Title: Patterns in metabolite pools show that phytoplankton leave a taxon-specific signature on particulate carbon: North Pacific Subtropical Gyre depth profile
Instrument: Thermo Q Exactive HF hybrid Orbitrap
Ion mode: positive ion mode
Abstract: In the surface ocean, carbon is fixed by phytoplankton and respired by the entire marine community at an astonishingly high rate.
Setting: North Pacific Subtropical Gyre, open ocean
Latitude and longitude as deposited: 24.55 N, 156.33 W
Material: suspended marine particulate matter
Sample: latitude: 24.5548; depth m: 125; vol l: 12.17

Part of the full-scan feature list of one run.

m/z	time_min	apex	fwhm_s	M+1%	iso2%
147.066	0.02	4.8e4	4	-	-
101.097	0.02	4.0e5	5	-	-
298.086	0.02	6.8e4	4	-	-
164.097	0.02	2.8e4	3	-	-
114.074	0.03	2.8e5	5	-	-
116.053	0.03	3.7e4	5	-	-
107.050	0.03	1.5e5	4	-	-
116.115	0.03	5.7e4	4	-	-
161.133	0.03	3.1e4	2	-	-
117.070	0.04	3.4e4	4	-	-
129.128	0.04	2.9e4	4	-	-
97.102	0.04	2.1e5	5	-	-
119.086	0.04	1.3e5	3	-	-
105.070	0.04	1.1e5	4	-	-
107.086	0.04	9.2e4	4	-	-
117.091	0.04	8.4e4	4	-	-
267.269	0.04	6.3e4	4	-	-
160.031	0.04	6.2e4	3	-	-
99.081	0.05	2.3e5	5	-	-
121.102	0.05	1.1e5	4	-	-
103.076	0.05	8.4e4	4	-	-
109.029	0.05	6.4e4	4	-	-
299.062	0.05	1.8e5	4	-	-
400.351	0.05	3.1e4	3	-	-
214.141	0.06	2.8e4	3	-	-
139.074	0.07	1.6e5	1	-	-
166.098	0.07	1.3e5	9	-	-
137.095	0.07	9.1e4	1	-	-
149.095	0.07	4.3e4	1	-	-
111.021	0.09	3.4e5	1	-	-
139.988	0.09	3.2e5	1	-	-
99.513	0.09	2.9e5	1	-	-
156.991	0.09	2.4e5	1	-	-
141.984	0.09	1.4e5	1	-	-
153.114	0.09	1.3e5	3	-	-
169.109	0.09	1.1e5	4	-	-
112.018	0.09	9.9e4	1	-	-
184.540	0.09	9.1e4	2	-	-
135.067	0.09	7.4e4	3	-	-
96.056	0.09	7.3e4	22	-	-
189.114	0.09	5.4e4	2	-	-
252.973	0.09	4.1e4	8	-	-
192.125	0.09	3.9e4	2	-	-
222.135	0.09	2.6e4	2	-	-
170.027	0.10	3.5e5	5	-	-
112.087	0.10	3.3e5	8	-	-
127.087	0.10	3.3e5	30	-	-
226.053	0.10	3.2e5	5	-	-
150.103	0.10	3.2e5	3	7	-
138.066	0.10	2.9e5	16	-	-
230.085	0.10	2.5e5	5	-	-
125.071	0.10	2.2e5	30	-	-
110.072	0.10	2.2e5	9	-	-
138.103	0.10	2.2e5	29	-	-
111.056	0.10	2.1e5	9	-	-
151.098	0.10	1.9e5	2	-	-
136.087	0.10	1.9e5	3	-	-
182.136	0.10	1.7e5	30	-	-
128.107	0.10	1.6e5	30	-	-
95.061	0.10	1.6e5	31	-	-
165.983	0.10	1.5e5	11	-	-
124.051	0.10	1.4e5	3	-	-
154.098	0.10	1.3e5	29	-	-
101.035	0.10	1.3e5	9	-	-
152.118	0.10	1.2e5	29	-	-
152.082	0.10	1.2e5	7	-	-
163.098	0.10	1.2e5	21	-	-
168.113	0.10	1.1e5	29	-	-
148.087	0.10	1.1e5	10	-	-
123.056	0.10	1.1e5	30	-	-
153.077	0.10	9.1e4	7	-	-
155.093	0.10	9.1e4	29	-	-
181.109	0.10	8.7e4	29	-	-
97.040	0.10	7.3e4	21	-	-
150.066	0.10	6.0e4	4	-	-
134.071	0.10	5.9e4	7	-	-
141.102	0.10	5.9e4	7	-	-
139.087	0.10	5.8e4	26	-	-
123.092	0.10	5.8e4	27	-	-
123.067	0.10	5.6e4	4	-	-
193.109	0.10	4.8e4	3	-	-
108.056	0.10	4.7e4	5	-	-
112.040	0.10	4.3e4	30	-	-
177.114	0.10	4.3e4	2	-	-
178.109	0.10	3.9e4	29	-	-
121.076	0.10	3.9e4	9	-	-
153.066	0.10	3.7e4	30	-	-
191.129	0.10	3.5e4	9	-	-
136.051	0.10	3.4e4	4	-	-
191.093	0.10	2.9e4	2	-	-
155.118	0.10	2.8e4	6	-	-
180.113	0.10	2.6e4	2	-	-
175.098	0.10	2.6e4	1	-	-
139.123	0.10	2.6e4	3	-	-
179.129	0.10	2.6e4	3	-	-
207.125	0.10	2.5e4	9	-	-
115.051	0.10	2.1e5	30	-	-
144.113	0.10	1.7e5	2	-	-
129.102	0.10	1.6e5	29	-	-
144.077	0.10	1.1e5	29	-	-
